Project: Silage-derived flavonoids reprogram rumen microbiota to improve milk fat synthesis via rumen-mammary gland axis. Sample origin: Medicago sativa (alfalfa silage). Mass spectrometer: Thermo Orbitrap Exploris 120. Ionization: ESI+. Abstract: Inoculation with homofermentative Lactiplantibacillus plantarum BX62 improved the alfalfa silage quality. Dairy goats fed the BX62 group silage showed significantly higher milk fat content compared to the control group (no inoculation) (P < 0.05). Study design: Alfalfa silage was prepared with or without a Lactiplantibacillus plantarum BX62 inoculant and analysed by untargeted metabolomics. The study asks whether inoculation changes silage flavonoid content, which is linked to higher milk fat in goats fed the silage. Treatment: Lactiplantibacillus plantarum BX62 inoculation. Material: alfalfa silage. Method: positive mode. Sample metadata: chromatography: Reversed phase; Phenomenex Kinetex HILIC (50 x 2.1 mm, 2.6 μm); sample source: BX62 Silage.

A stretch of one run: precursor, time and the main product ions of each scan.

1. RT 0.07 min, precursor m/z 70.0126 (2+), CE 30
strong (>30%): 67.5099 56.9648 58.5046 79.0178 70.0126 42.0338
medium (5-30%): 49.4993 76.5151 61.0073 88.0230
weak (<5%): 86.0257 74.5177 40.4940 87.5255 65.5125 90.0281

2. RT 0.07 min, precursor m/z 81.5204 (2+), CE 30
strong (>30%): 79.0178 70.0126 67.5099 56.9648 58.5046
medium (5-30%): 42.0339 49.4993 53.0386 61.0072 41.0386 88.0231 76.5152 79.0542
weak (<5%): 86.0256 77.0203 79.5199 99.0334 90.0281

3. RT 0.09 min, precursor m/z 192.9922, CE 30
strong (>30%): 121.0075 192.9922 139.0181
medium (5-30%): 102.9969 148.9719 61.0106
weak (<5%): 132.9585 174.9819

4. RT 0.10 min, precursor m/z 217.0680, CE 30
strong (>30%): 217.0714 98.9753
medium (5-30%): 116.9858 174.9682 132.9582 143.0015 155.9740 144.0235 121.0074 56.9648
weak (<5%): 161.0124 174.9858 134.9966 175.0640 199.0639 100.9907 198.1124 162.0339 139.0179 156.9755

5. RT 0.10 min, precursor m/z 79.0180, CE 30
strong (>30%): 79.0209
medium (5-30%): 63.9977 70.0125
weak (<5%): 61.0106 56.9648 58.5045 67.5099 42.0338 49.4993 62.0184 61.0072 43.0542

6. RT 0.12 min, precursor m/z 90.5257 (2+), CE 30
strong (>30%): 88.0041 79.0178 87.0039 72.9371 70.0125 77.9987 44.0495
medium (5-30%): 78.9989 42.0339 56.9648 113.9636 115.9639 97.0093 58.5045 61.0072 72.0807 89.0018 67.5099 133.9746 99.5122 87.5254 131.9742

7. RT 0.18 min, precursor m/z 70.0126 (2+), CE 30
strong (>30%): 67.5098 58.5045 56.9647 79.0178 70.0125 42.0338
medium (5-30%): 49.4993 76.5151 61.0072 88.0230
weak (<5%): 74.5177 99.0334 86.0256 40.4940 87.5254 65.5124

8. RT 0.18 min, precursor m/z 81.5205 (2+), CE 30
strong (>30%): 79.0178 70.0125 67.5098 56.9648 58.5045
medium (5-30%): 42.0338 49.4993 53.0386 88.0230 61.0072 41.0386 76.5151 79.0541
weak (<5%): 86.0256 79.5199 99.0335 77.0204

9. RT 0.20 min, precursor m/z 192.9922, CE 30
strong (>30%): 121.0075 192.9922 139.0182
medium (5-30%): 102.9970 148.9720 61.0105
weak (<5%): 132.9586 174.9819

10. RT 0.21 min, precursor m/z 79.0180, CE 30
strong (>30%): 79.0209
medium (5-30%): 63.9977
weak (<5%): 70.0126 61.0106 56.9648 58.5045 67.5099 42.0338 49.4993 62.0185 61.0072

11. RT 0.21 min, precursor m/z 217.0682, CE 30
strong (>30%): 217.0714 98.9753
medium (5-30%): 116.9859 143.0017 174.9681 132.9583 144.0240 121.0075 56.9648
weak (<5%): 155.9740 174.9863 175.0645 134.9963 161.0120 199.0648 156.9752 162.0338

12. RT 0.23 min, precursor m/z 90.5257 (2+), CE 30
strong (>30%): 88.0041 79.0178 70.0126 72.9371 87.0040 77.9987 44.0495
medium (5-30%): 56.9648 42.0338 113.9636 67.5098 58.5046 97.0093 78.9990 88.0228 72.0807 115.9640 61.0072 89.0016 78.5005 99.5124 49.4993

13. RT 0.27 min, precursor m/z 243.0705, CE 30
strong (>30%): 158.9767 140.9663
medium (5-30%): 116.9661 201.0245 243.0715 159.0127 183.0136 159.9780
weak (<5%): 225.0591 156.9978 182.9956 98.9752 174.9857 219.0177 132.9579 98.9560 241.0925

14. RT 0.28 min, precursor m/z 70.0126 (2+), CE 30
strong (>30%): 67.5098 79.0178 58.5045 56.9647 70.0125
medium (5-30%): 42.0338 76.5151 49.4993 88.0229 86.0256
weak (<5%): 74.5177 87.5254 99.0334 61.0071 65.5124 78.5202 90.0281

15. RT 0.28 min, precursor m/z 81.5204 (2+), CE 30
strong (>30%): 79.0178 70.0125 67.5098 56.9647 58.5045
medium (5-30%): 42.0338 53.0386 49.4993 61.0072 88.0230 41.0386 76.5150 79.0541
weak (<5%): 86.0255 99.0333 77.0203

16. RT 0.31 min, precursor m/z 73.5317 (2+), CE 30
strong (>30%): 71.0290 62.0238
medium (5-30%): 71.5296 62.5243
weak (<5%): 59.5211 50.5158 82.5368 82.0137

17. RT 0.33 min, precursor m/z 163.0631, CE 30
strong (>30%): 121.0162 103.0058 120.0198
medium (5-30%): 102.0091 163.0627 119.0188 101.0084 102.9682 139.0269
weak (<5%): 145.0162 145.0526 84.9954

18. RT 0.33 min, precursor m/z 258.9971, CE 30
strong (>30%): 258.9973 98.9752
medium (5-30%): 240.9867 116.9858
weak (<5%): 241.9879

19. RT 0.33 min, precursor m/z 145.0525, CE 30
strong (>30%): 121.0162 103.0057 120.0199 102.0092
medium (5-30%): 84.9953 119.0189 101.0083 126.0215 139.0269 83.9984
weak (<5%): 138.0305

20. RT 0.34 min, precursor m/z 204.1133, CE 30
strong (>30%): 119.0187 101.0082 161.0294 161.0656 120.0197 102.0090
medium (5-30%): 162.0672 121.0160 103.0056 162.0307 143.0188 143.0551 163.0273 163.0629 179.0403 82.9975 144.0561 144.0201
weak (<5%): 137.0293 180.0404

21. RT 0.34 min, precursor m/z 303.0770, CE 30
strong (>30%): 245.0180 263.0288 227.0074 244.0212
medium (5-30%): 262.0319 226.0108 246.0206 264.0326 243.0202
weak (<5%): 228.0097 261.0306 287.0667

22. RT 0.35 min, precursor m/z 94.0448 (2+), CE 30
strong (>30%): 71.0290 62.0238 82.5370
medium (5-30%): 73.5317 71.5296 62.5243 82.0137 83.0377 53.0185
weak (<5%): 72.0277 74.0326 63.0225

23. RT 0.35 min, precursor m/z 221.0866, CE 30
strong (>30%): 179.0239 161.0119 161.0299 98.9757 101.0084 188.0187
medium (5-30%): 198.9426 161.0665 143.0193 197.0277 144.0189

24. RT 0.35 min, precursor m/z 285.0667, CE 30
strong (>30%): 261.0305 243.0199
medium (5-30%): 262.0318 244.0214 225.0091

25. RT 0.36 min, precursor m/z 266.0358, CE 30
strong (>30%): 261.0304 243.0198
medium (5-30%): 262.0317 244.0211 225.0090
weak (<5%): 219.0196

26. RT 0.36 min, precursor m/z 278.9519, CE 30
strong (>30%): 136.9401
medium (5-30%): 237.0281 143.0190 236.9859 145.0161 219.0171 159.0310 158.0359 144.0201 186.0313 187.0270 278.9516 260.0696
weak (<5%): 218.9758 130.0862 251.9523 168.0202 261.0640 169.0162 84.0809 184.0517 200.0469

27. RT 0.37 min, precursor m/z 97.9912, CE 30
strong (>30%): 56.9648
medium (5-30%): 86.0343 96.0292 82.0138
weak (<5%): 42.0338 44.0495 95.0396 87.0239 73.0265

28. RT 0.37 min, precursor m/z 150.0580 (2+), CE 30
strong (>30%): 129.5448 113.5316 120.5395 104.5264 122.5370
medium (5-30%): 100.0246 111.5342 86.0361 141.0274 138.5502 109.0284 123.0164 82.0138 90.5289 130.0458 57.0334 81.0334 85.0283 124.0253 84.5291 100.0522 121.0404

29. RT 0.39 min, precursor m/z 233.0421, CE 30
strong (>30%): 173.0294 191.0403 145.0344 233.0460 157.0346 56.9088 162.8057 205.0559

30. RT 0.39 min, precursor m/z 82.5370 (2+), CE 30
strong (>30%): 71.0291 62.0238
medium (5-30%): 100.0243 82.5370 40.9872 73.5317 71.5298 79.0178 56.9648 70.0126 62.5243
weak (<5%): 42.0338 80.0342 58.9978 58.5046 72.0277 67.5098 118.0349

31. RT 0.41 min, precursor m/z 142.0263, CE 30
strong (>30%): 119.0188 101.0082 124.0243
medium (5-30%): 82.9977 70.0651 137.0294 58.9978
weak (<5%): 100.0242 82.0137 133.0345 125.0254 117.0397

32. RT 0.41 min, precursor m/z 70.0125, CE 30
strong (>30%): 56.9648 58.5045 67.5099 42.0338 70.0127 49.4993
medium (5-30%): 41.0386 62.0238 61.0072

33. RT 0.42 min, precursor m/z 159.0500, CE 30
strong (>30%): 159.0501 98.9752 101.0082
medium (5-30%): 119.0188 141.0395 116.9858

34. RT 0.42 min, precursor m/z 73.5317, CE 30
strong (>30%): 71.0290 62.0238
medium (5-30%): 56.0576 71.5297 59.5211 50.5158
weak (<5%): 62.5243 56.0496

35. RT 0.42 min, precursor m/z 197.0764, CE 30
strong (>30%): 197.0767
medium (5-30%): 70.0651
weak (<5%): 114.1279 170.0658 152.0555

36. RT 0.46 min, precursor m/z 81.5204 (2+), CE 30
strong (>30%): 79.0178 70.0125 58.5045 56.9647 67.5098
medium (5-30%): 42.0338 49.4993 61.0072 88.0230 53.0386 71.0291 86.0255 76.5151 100.0242
weak (<5%): 77.0203 62.0238 40.4940 90.0282 74.5176 90.5257 99.0334 81.5204

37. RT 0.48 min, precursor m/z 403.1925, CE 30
strong (>30%): 272.0977
medium (5-30%): 254.0872 290.1086 273.0997 272.0449 226.0922
weak (<5%): 140.0191 303.1768

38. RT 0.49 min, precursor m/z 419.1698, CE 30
strong (>30%): 288.0753
medium (5-30%): 156.9807 270.0647 174.9913 305.1746 287.1650 289.0758 188.0590 287.1245
weak (<5%): 206.0697 137.9865 306.0844 245.0799 305.1362 170.0488 86.0964

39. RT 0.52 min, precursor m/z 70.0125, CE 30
strong (>30%): 58.5045 67.5098 56.9647 70.0126 42.0338
medium (5-30%): 49.4993 61.0072 41.0386

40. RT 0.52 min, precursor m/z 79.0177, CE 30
strong (>30%): 79.0210 70.0126 56.9648 58.5045
medium (5-30%): 67.5099 79.0175 42.0338 49.4993 63.9977 61.0073 61.0108 76.0175
weak (<5%): 67.0122 76.5152 73.5098 40.4940 64.5045 59.0492 75.5072

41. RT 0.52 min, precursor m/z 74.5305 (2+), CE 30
strong (>30%): 71.0290 62.0237
medium (5-30%): 71.5296 72.0277 63.0225 62.5243 59.5210 50.5158
weak (<5%): 82.5368 80.0343

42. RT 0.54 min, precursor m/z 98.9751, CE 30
strong (>30%): 56.9648 98.9753
weak (<5%): 82.0137 55.0543 42.0339

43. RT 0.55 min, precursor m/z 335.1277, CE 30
strong (>30%): 222.0437 335.1275 204.0331 178.0538
medium (5-30%): 317.0699 240.0542 235.0677 264.0539 160.0433 189.0194 56.9648 171.0089 217.0568 253.0775 132.0840 223.0471 145.0282
weak (<5%): 317.1165 186.0223 289.0770 205.0366

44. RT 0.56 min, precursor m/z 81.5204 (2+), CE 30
strong (>30%): 79.0178 70.0125 58.5045 56.9648 67.5098
medium (5-30%): 42.0338 49.4993 61.0072 88.0230
weak (<5%): 76.5151 71.0291 79.5197 86.0255

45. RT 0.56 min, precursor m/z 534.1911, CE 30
strong (>30%): 369.1121 222.0437
medium (5-30%): 204.0331 370.1160 178.0539
weak (<5%): 351.1019

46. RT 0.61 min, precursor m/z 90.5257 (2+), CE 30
strong (>30%): 44.0495 70.0126 79.0178
medium (5-30%): 77.9987 87.0040 88.0041 56.9648 42.0338 61.0072 58.5046 67.5099 49.4993 113.9637 88.0229

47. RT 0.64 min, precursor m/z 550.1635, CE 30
strong (>30%): 385.0841
medium (5-30%): 176.0155 238.0158 339.0789 367.0732 175.0077 222.0209 386.0857 120.0807 220.0053
weak (<5%): 192.0099 384.0859 340.0850 321.0663

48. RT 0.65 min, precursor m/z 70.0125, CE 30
strong (>30%): 56.9647 67.5098 58.5045 70.0126 42.0338 49.4993
medium (5-30%): 41.0386 61.0072
weak (<5%): 40.4940

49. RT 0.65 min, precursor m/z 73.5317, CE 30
strong (>30%): 71.0290 62.0237
medium (5-30%): 71.5296 59.5211
weak (<5%): 50.5158 62.5242

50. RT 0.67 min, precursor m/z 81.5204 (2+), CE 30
strong (>30%): 70.0125 79.0178 56.9648 58.5045 49.4993
medium (5-30%): 67.5098 42.0338 61.0072 88.0230 53.0386 41.0386 40.4940
weak (<5%): 71.0291 70.5145

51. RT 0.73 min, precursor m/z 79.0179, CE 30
strong (>30%): 79.0210
medium (5-30%): 70.0126 67.5099 63.9978 56.9648 58.5046
weak (<5%): 61.0107 42.0339 76.5152 49.4993 52.0308 76.0176 55.0180 62.0185

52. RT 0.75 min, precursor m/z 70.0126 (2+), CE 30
strong (>30%): 67.5099 58.5046 79.0178 56.9648 70.0126 42.0339
medium (5-30%): 49.4993 76.5152 41.0386 88.0231
weak (<5%): 61.0072 74.5178 87.5255 86.0256

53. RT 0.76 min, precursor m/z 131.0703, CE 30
strong (>30%): 86.0962
weak (<5%): 84.0807 103.0541

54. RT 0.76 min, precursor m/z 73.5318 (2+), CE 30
strong (>30%): 71.0291 62.0238
medium (5-30%): 71.5297 56.0495
weak (<5%): 80.0344 82.5369 59.5211 78.0369 50.5158 62.5242 91.0446 56.0576

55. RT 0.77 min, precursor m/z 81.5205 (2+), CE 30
strong (>30%): 79.0178 70.0126 58.5046 67.5099 56.9648
medium (5-30%): 42.0339 49.4993 88.0231 53.0386 41.0386 61.0073 76.5151
weak (<5%): 71.0290 86.0257 90.0283

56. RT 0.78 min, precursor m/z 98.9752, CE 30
strong (>30%): 56.9648 98.9753
medium (5-30%): 88.0042
weak (<5%): 43.0179 69.0335 71.0492

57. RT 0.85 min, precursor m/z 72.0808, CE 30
strong (>30%): 72.0807
medium (5-30%): 55.0542

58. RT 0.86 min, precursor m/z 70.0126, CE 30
strong (>30%): 67.5099 58.5046 56.9648 70.0126
medium (5-30%): 42.0339 49.4993 41.0386
weak (<5%): 65.5124

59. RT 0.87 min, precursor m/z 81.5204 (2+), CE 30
strong (>30%): 79.0178 70.0126 56.9648 58.5046 67.5099 42.0339
medium (5-30%): 49.4993 61.0072 53.0386 41.0386 79.0542 88.0231 40.4940
weak (<5%): 76.5152 71.0292 79.5200 70.5144 86.0256

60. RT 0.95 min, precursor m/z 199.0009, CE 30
strong (>30%): 154.0418
weak (<5%): 175.9852 157.9746 95.0604

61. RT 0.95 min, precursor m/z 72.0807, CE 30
strong (>30%): 72.0807
medium (5-30%): 55.0543

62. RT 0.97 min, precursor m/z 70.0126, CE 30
strong (>30%): 67.5099 56.9648 58.5046 70.0126 42.0339
medium (5-30%): 49.4993 41.0386 61.0072
weak (<5%): 40.4940 65.5125

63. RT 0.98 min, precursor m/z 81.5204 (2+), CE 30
strong (>30%): 79.0178 70.0126 58.5046 56.9648 67.5099
medium (5-30%): 42.0338 53.0386 49.4993 41.0386 61.0072 88.0230 79.0542 86.0256 76.5151
weak (<5%): 99.0334 40.4940 79.5197 77.0204 71.0291
